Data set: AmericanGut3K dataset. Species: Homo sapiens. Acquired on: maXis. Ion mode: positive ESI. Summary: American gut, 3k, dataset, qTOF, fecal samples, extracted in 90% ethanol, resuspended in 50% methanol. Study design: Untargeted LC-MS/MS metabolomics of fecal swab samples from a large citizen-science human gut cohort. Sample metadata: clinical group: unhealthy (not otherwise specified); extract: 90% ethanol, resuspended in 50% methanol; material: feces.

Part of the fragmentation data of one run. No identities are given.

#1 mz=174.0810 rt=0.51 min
86.0074  7
103.9560  10
106.9911  9
122.0176  7
125.9815  7
127.1136  12
128.9903  5
144.0848  5
149.9422  11
150.0116  12
152.9429  8
174.0799  100

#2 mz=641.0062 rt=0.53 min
97.0288  47
229.0026  59
234.9776  67
267.0540  49
270.0531  39
306.0050  49
340.1186  65
392.0731  43
400.9836  67
411.8809  49
435.9755  47
447.8922  43
489.9367  51
494.9688  39
513.9718  43
518.3264  55
535.7537  35
565.4817  57
578.5518  75
601.0187  33
602.0388  45
602.9991  43
622.0300  41
624.1993  35
625.2225  53
640.9969  100

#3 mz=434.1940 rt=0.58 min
84.0812  31
97.9917  50
140.0717  47
161.9820  31
169.0917  76
173.0724  31
199.9621  34
201.0716  100
202.0750  29
227.1612  47
237.0502  47
237.9211  26
275.0253  27
289.1703  35
306.1242  71
339.0488  27
355.2512  39
391.1842  40
418.1743  81

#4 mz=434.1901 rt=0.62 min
75.0928  10
127.0870  10
131.9908  10
156.0649  6
156.9492  7
159.0564  6
169.0951  11
185.0724  6
205.0315  6
217.1010  7
236.0618  5
239.0979  5
246.0299  7
272.1411  8
287.9749  11
320.9443  6
323.2206  6
323.9937  6
326.3846  8
350.2254  10
354.1824  7
377.2220  6
381.0832  9
392.1779  18
395.7787  5
434.1915  100

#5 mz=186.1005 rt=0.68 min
97.9685  10
105.9314  6
107.9470  5
119.9463  8
125.9555  8
126.9678  9
128.9494  7
141.9602  7
143.9945  7
146.0053  8
146.9577  6
163.9292  6
164.9414  6
168.0622  8
170.0750  9
171.9695  7
177.0073  5
181.9494  12
184.1109  8
186.1012  100

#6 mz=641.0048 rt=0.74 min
221.0972  33
240.9916  25
301.0378  27
311.9516  20
331.9595  16
370.8753  18
373.9552  17
439.0441  20
463.8077  25
522.7673  15
535.1717  23
541.2427  33
562.0179  18
584.9753  24
598.9757  18
601.9646  19
602.0161  78
611.5557  23
611.9327  22
619.9560  19
641.0042  100

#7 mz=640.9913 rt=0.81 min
231.0778  23
263.9476  20
272.0546  17
372.7800  17
399.9623  24
411.0199  31
466.9604  21
467.1464  18
474.0004  18
517.9659  29
518.0137  26
538.0078  17
586.7581  19
597.0364  23
601.1793  31
602.0314  59
640.9992  100

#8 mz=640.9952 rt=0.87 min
256.9438  28
261.1191  29
267.9933  42
304.9525  33
305.8633  44
360.1122  38
396.9969  24
397.9557  31
416.0164  42
424.8468  44
499.9979  31
517.9999  82
519.0097  24
539.1725  28
539.9921  22
541.9894  25
548.6338  33
548.8687  24
568.9650  28
602.0242  60
625.2338  29
640.9897  100

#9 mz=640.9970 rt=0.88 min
126.0336  45
143.0678  54
146.9830  29
248.9084  46
266.9288  52
311.9361  41
336.9507  32
359.9378  52
390.0681  80
424.7771  52
477.9033  41
495.5367  39
519.9890  68
540.0111  100
546.2591  41
547.0842  43
596.2395  46
603.0178  29
609.0041  34

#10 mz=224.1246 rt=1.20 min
91.0583  10
97.9679  11
121.0265  27
123.0510  12
131.9748  6
135.0479  5
161.9460  5
162.0101  7
165.0544  100
166.0621  6
184.9676  6
206.1222  6
207.0410  4
224.1281  40

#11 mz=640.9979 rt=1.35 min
147.9523  14
212.9159  13
240.0776  20
245.2236  11
268.9338  17
284.8614  17
314.9631  11
319.0005  14
340.8785  21
381.4380  17
405.9257  10
443.0279  12
446.8125  25
459.9800  16
476.7235  11
490.5385  14
490.9335  15
516.0324  14
521.1653  21
523.0073  10
533.9998  11
535.3094  13
551.9753  10
564.0742  10
582.0137  10
597.4768  10
602.0228  68
604.0357  13
617.1160  16
622.0385  23
633.3200  11
636.9467  12
641.0027  100

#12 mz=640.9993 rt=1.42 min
178.0847  26
223.9044  24
301.1218  23
311.0493  23
313.1888  23
332.9261  26
415.9652  36
425.1699  34
450.7431  26
466.8993  37
472.2624  26
472.7940  30
474.4497  23
479.8493  43
508.9211  31
528.9974  66
538.0081  40
557.5114  27
564.8420  49
577.6064  23
583.0348  46
599.9574  23
602.0220  44
603.0335  73
607.2620  30
622.0491  36
640.9963  100

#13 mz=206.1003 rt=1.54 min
115.0559  4
132.0789  8
146.0586  22
159.0918  9
171.0673  5
188.0697  100
189.0758  8

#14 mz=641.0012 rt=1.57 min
127.9901  21
189.9558  47
233.9971  22
341.2332  25
351.9689  23
354.9574  17
360.1166  20
373.9626  24
376.9513  19
389.1372  28
394.9660  22
411.9823  19
456.9970  20
476.7903  17
528.9513  19
539.9319  18
541.9725  15
542.0110  33
556.1390  17
570.4510  23
588.2012  25
597.9651  18
602.0237  29
603.0217  18
636.8428  21
641.0096  100

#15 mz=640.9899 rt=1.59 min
212.9121  97
232.9724  82
252.9693  88
285.9936  73
345.8469  70
350.8671  94
404.9212  61
412.1574  52
453.9831  79
455.9793  91
539.9959  58
541.0109  73
548.0126  64
582.0181  70
602.0296  100
608.4490  49
617.9417  79

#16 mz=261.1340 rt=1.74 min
86.0947  8
132.1029  23
200.2032  8
213.0024  5
213.9686  7
214.0458  12
236.8799  11
236.9920  9
241.7336  13
244.0788  9
244.1497  10
254.0573  8
256.0067  7
261.1301  100

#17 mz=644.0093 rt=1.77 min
247.0140  4
264.9331  5
269.9680  3
287.9370  4
298.0321  4
330.1122  5
359.2515  4
397.9437  3
419.0348  5
432.9846  4
435.9761  4
451.9974  4
460.1295  4
476.9784  6
478.9575  3
487.0968  3
507.4815  4
524.4081  3
622.0214  6
641.0091  4
642.2592  3
644.0108  100

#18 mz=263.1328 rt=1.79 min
87.1077  8
212.9658  7
218.1087  6
231.0117  5
248.9125  4
261.0911  7
261.1299  100
263.1350  32

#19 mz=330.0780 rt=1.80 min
181.0692  5
192.0642  6
193.0750  5
196.0387  10
209.0684  12
221.0714  12
249.0655  15
265.0613  21
266.0668  8
283.0704  13
293.0544  71
294.0582  19
311.0653  100
312.0684  26
313.0720  4

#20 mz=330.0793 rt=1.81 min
192.0666  4
193.0754  4
196.0384  7
209.0681  6
221.0744  4
224.0347  4
249.0677  14
265.0605  21
266.0645  6
283.0706  4
293.0533  64
294.0562  9
311.0653  100
312.0674  25
330.0777  22

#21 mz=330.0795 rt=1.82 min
192.0651  5
193.0747  5
196.0397  5
209.0708  7
224.0344  6
249.0646  19
265.0601  25
293.0562  56
294.0573  20
311.0655  100
312.0681  19
330.0791  11

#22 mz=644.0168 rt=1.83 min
175.9801  6
209.0460  5
262.9268  5
286.1060  4
289.0390  7
340.0270  4
353.9922  4
355.8188  9
401.9065  4
407.1000  6
407.8474  5
414.9568  8
428.3775  8
450.4996  4
453.0311  3
455.9818  4
457.9767  5
459.2369  5
487.9626  5
554.0430  5
562.0162  8
564.9604  4
581.0796  4
585.9548  8
597.4343  5
599.9523  4
602.0192  18
617.9631  4
640.9846  9
641.9927  4
642.0178  4
644.0137  100

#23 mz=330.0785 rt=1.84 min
196.0372  4
249.0649  15
265.0599  17
293.0548  70
294.0583  17
311.0654  100
312.0660  20
313.0729  5
330.0779  20

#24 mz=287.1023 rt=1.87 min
85.0172  9
97.1054  8
136.0383  6
137.0405  6
168.0834  10
178.0369  9
183.0378  7
190.8721  7
197.8816  8
199.0806  7
206.9554  5
211.1030  7
220.7689  9
231.0485  8
237.2054  14
240.1550  7
252.0754  9
269.0930  80
270.0658  5
270.0937  15
285.1717  9
287.1038  100

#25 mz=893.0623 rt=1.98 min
161.0795  7
272.0450  100
273.1202  5
296.8928  6
417.2152  5
464.4701  6
473.9204  5
476.4984  8
498.9116  7
511.5678  6
519.9776  6
533.7905  10
543.8580  6
567.1025  7
571.0961  6
621.9871  5
622.0566  9
644.0068  17
660.3576  7
673.3217  6
687.0762  6
700.0652  7
702.6958  5
708.8044  10
718.6696  6
722.0416  6
727.9929  5
796.8472  6
806.0977  5
826.0516  14
831.7309  7
845.3039  6
845.8868  7
856.7937  6
867.9681  5
869.7580  5

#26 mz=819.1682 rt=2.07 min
190.0191  6
208.0272  21
226.0379  18
227.0404  5
252.0178  8
270.0275  24
288.0403  5
359.0883  5
367.0565  5
385.0716  38
386.0769  10
403.0810  24
404.0848  8
429.0593  27
430.0598  7
447.0723  100
448.0675  24
449.0760  6
624.1133  38
625.1124  20

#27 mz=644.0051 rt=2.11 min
175.1064  8
197.0438  10
224.9582  5
236.9713  6
250.8258  11
260.1486  7
290.9329  6
291.9905  8
294.9377  6
326.9419  5
340.2314  7
379.9386  7
391.9792  9
415.0284  5
431.9849  8
436.0746  7
446.0233  12
449.0935  6
449.6677  7
455.9836  5
457.0527  5
464.9871  9
479.3942  6
488.0233  7
493.1812  6
540.0094  5
545.0939  7
549.7158  7
561.9485  5
600.9881  7
601.9837  5
602.0187  17
607.9961  5
639.9933  7
640.9993  11
644.0135  100

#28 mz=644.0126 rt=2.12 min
143.0729  13
186.9640  7
224.0057  9
248.0658  10
267.1708  5
308.9828  7
322.1535  5
349.0592  6
349.1776  10
356.4277  9
374.9117  9
421.7739  7
438.4803  6
467.0462  6
467.3940  9
476.1482  5
485.0264  6
494.9098  9
520.0258  14
522.2039  6
560.0120  7
563.0186  7
582.0302  5
597.9622  7
602.0211  9
606.8391  7
617.9488  5
624.0586  10
628.2829  6
637.9767  7
640.9425  8
641.0059  52
641.4878  5
642.0295  22
642.0939  10
644.0065  100

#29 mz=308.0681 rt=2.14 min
305.1545  6
306.1595  100
308.0687  30

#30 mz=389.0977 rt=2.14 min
147.1136  7
165.0457  6
165.9136  8
179.0648  5
190.9968  5
207.0541  11
208.0629  5
213.0428  8
219.0587  5
221.0729  5
226.0334  7
235.0507  18
247.0508  15
263.0453  53
264.0518  6
277.0932  8
278.1099  6
291.0440  52
293.0463  5
297.1449  6
307.9359  8
309.0490  100
309.1007  10
309.9373  6
310.0480  7
324.1399  6
341.8330  8
351.0515  5
353.0708  6
368.9649  6
371.0858  29
372.0919  9
387.1805  6
389.1001  91

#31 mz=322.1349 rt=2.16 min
171.1372  5
219.0827  4
277.0959  5
320.1398  100
322.1380  15

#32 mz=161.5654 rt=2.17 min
84.9595  16
100.0265  11
104.0321  14
113.0363  16
117.0368  13
119.9851  11
121.9706  11
122.0410  11
126.0433  100
135.0455  10
137.0091  11
138.0416  7
139.0505  57
139.9837  17
147.9480  9
148.0554  77
148.1499  7

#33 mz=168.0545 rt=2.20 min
84.9597  19
123.0456  9
124.9394  9
125.9896  6
126.0437  15
126.9639  4
133.0142  4
135.8871  7
148.0615  14
151.0440  5
162.0075  5
163.0230  11
168.0564  100

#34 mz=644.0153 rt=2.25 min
143.0769  9
230.9157  8
245.9471  9
246.9276  7
254.9226  6
301.1193  6
336.0576  6
354.9762  7
378.0816  11
383.9813  8
384.0997  7
438.2434  6
439.9808  6
458.8421  7
465.9768  6
476.2047  11
491.5391  7
493.5478  7
517.9956  13
522.0004  6
528.0210  7
543.7735  11
544.7882  11
556.0219  6
575.6111  13
579.9003  9
584.0266  8
587.7802  14
598.9473  6
602.0070  7
617.9754  6
618.0366  12
640.9980  35
641.2458  13
641.5034  19
644.0115  100

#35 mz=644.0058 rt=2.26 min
150.9751  8
173.0782  8
186.9845  7
291.0448  7
327.0705  7
336.9258  7
338.0066  8
345.9588  12
393.0736  6
396.1648  8
397.1945  13
402.1608  9
407.9425  9
453.4217  10
460.9705  7
499.0056  7
514.0208  7
519.0857  12
531.8218  8
539.0076  9
540.0174  10
543.0083  13
550.0092  8
553.9802  7
571.0145  6
580.0909  6
582.0014  6
584.3231  7
588.7529  8
596.1441  10
602.0145  20
611.2427  6
622.0008  9
641.0133  20
642.2645  10
644.0092  100

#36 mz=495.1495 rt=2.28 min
107.0586  7
121.1017  7
127.0716  7
130.0476  9
140.0713  6
144.0701  10
195.0650  8
199.0024  7
199.0815  6
206.9142  14
207.0993  11
221.1538  8
239.0882  6
254.9228  5
259.1233  6
286.1174  9
312.0103  6
327.1504  9
334.9954  5
363.0610  8
375.1972  12
376.1950  7
377.1967  5
391.0668  6
425.4995  8
432.0123  7
450.1352  10
451.3828  8
452.2309  6
452.3515  7
455.9894  9
459.7322  9
474.1846  8
492.2037  7
493.1955  10
495.1462  100

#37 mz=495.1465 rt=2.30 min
97.0651  8
141.1035  9
145.0180  9
148.1186  10
162.9130  8
185.1329  8
195.0641  12
201.0952  9
215.0230  6
232.0182  11
247.0041  13
270.0190  6
289.9189  5
331.1424  8
337.8526  9
346.9366  9
371.8495  12
374.1150  7
375.1837  17
375.2183  14
406.3680  10
416.0576  7
426.0698  11
457.1329  5
469.3959  7
492.1631  8
492.2085  7
492.2964  18
493.0707  9
493.1329  8
493.1784  9
495.1461  100

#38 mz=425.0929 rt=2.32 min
127.0309  3
140.9982  4
157.0074  5
167.0258  5
193.0423  5
193.0667  6
194.0617  3
206.0833  4
221.0673  5
222.0797  14
223.0840  10
224.0948  6
225.1069  3
231.0843  5
250.0754  6
251.0258  3
251.0522  5
255.1214  5
274.0768  3
281.0479  4
282.0626  5
287.0520  4
292.0879  4
309.9081  5
315.1201  8
343.1162  18
355.2605  3
363.0887  3
380.9060  6
407.0798  57
408.0811  27
409.0401  5
409.0915  4
422.9883  5
423.0302  4
425.0926  100

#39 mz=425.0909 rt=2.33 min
169.0766  6
206.0837  4
221.0652  6
222.0796  14
247.1130  5
250.0757  19
251.0480  6
299.1225  5
315.1277  5
343.1147  11
379.0804  5
407.0814  100
408.0895  7
409.0763  6
425.0901  98

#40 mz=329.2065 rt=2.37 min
89.0598  87
90.0637  5
133.0849  100
134.0879  11
177.1118  39
178.1135  4
195.1246  6
221.1359  9
239.1494  10
283.1699  6
327.1996  75
329.2020  5
